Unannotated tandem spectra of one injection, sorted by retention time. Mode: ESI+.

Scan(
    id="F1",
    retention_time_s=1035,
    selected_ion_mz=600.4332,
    mz_array=[600.434, 585.390, 584.407, 583.399, 581.290, 454.270, 433.377, 415.243, 353.199, 301.214],
    intensity_array=[734, 250, 479, 999, 156, 164, 153, 305, 246, 210]
)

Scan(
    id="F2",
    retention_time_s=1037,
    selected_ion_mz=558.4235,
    mz_array=[558.423, 556.400, 556.252, 542.386, 541.390, 539.374, 483.342, 407.293, 291.215, 117.092],
    intensity_array=[538, 204, 147, 212, 999, 186, 208, 208, 196, 495]
)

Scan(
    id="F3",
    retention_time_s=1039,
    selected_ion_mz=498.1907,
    mz_array=[498.194, 481.235, 480.215, 479.216, 447.198, 430.177, 355.140, 311.156, 287.146, 105.070],
    intensity_array=[999, 42, 85, 83, 35, 46, 35, 35, 37, 44]
)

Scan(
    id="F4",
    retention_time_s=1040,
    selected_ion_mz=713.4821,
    mz_array=[472.295, 358.242, 357.240, 340.233, 339.232, 321.221, 268.174, 267.174, 121.065, 107.084],
    intensity_array=[46, 316, 999, 104, 390, 145, 154, 480, 105, 49]
)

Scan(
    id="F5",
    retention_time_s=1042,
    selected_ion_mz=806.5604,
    mz_array=[451.322, 450.326, 433.307, 432.313, 415.307, 414.296, 358.239, 357.242, 339.263, 267.168],
    intensity_array=[764, 931, 387, 600, 458, 999, 301, 617, 352, 211]
)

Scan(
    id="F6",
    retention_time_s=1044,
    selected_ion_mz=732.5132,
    mz_array=[732.509, 716.490, 715.494, 472.297, 410.163, 379.209, 345.169, 344.210, 343.149, 286.132],
    intensity_array=[999, 132, 330, 81, 59, 119, 84, 63, 60, 60]
)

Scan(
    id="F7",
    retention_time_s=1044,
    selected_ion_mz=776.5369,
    mz_array=[776.533, 759.514, 414.286, 390.229, 389.230, 388.194, 371.227, 343.232, 311.192, 121.097],
    intensity_array=[743, 92, 85, 415, 999, 108, 120, 96, 83, 72]
)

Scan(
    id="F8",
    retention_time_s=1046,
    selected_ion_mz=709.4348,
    mz_array=[709.430, 707.427, 557.379, 516.361, 515.355, 440.318, 409.169, 395.319, 394.316, 323.213],
    intensity_array=[999, 26, 45, 25, 27, 49, 46, 49, 121, 104]
)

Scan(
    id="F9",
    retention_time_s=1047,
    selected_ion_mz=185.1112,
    mz_array=[185.107, 131.163, 130.153, 117.059, 116.054, 115.059, 112.016, 107.065, 104.046, 103.052],
    intensity_array=[348, 187, 183, 348, 455, 522, 263, 294, 455, 999]
)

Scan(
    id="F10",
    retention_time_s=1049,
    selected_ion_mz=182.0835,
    mz_array=[136.070, 135.112, 134.059, 121.098, 112.074, 106.071, 105.067, 97.047, 96.038, 95.041],
    intensity_array=[237, 367, 206, 197, 188, 202, 273, 506, 999, 206]
)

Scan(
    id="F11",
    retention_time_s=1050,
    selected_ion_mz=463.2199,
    mz_array=[463.216, 461.289, 431.301, 431.174, 430.296, 429.215, 428.298, 412.287, 400.226, 375.146],
    intensity_array=[999, 489, 239, 355, 355, 235, 355, 293, 214, 304]
)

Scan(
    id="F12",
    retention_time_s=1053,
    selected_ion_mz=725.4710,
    mz_array=[722.422, 709.294, 443.241, 441.340, 416.246, 409.156, 397.338, 396.323, 392.296, 315.179],
    intensity_array=[229, 161, 159, 164, 192, 189, 250, 999, 199, 154]
)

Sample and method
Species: Bacteria (unidentified marine isolate)
Mass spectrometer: micrOTOF-Q II
Sample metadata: insecticidal activity class: C; extract: ethyl acetate; medium: A1 liquid medium; method: C18 reverse phase, ESI positive, micrOTOF-Q II; material: bacterial culture extract
Dataset: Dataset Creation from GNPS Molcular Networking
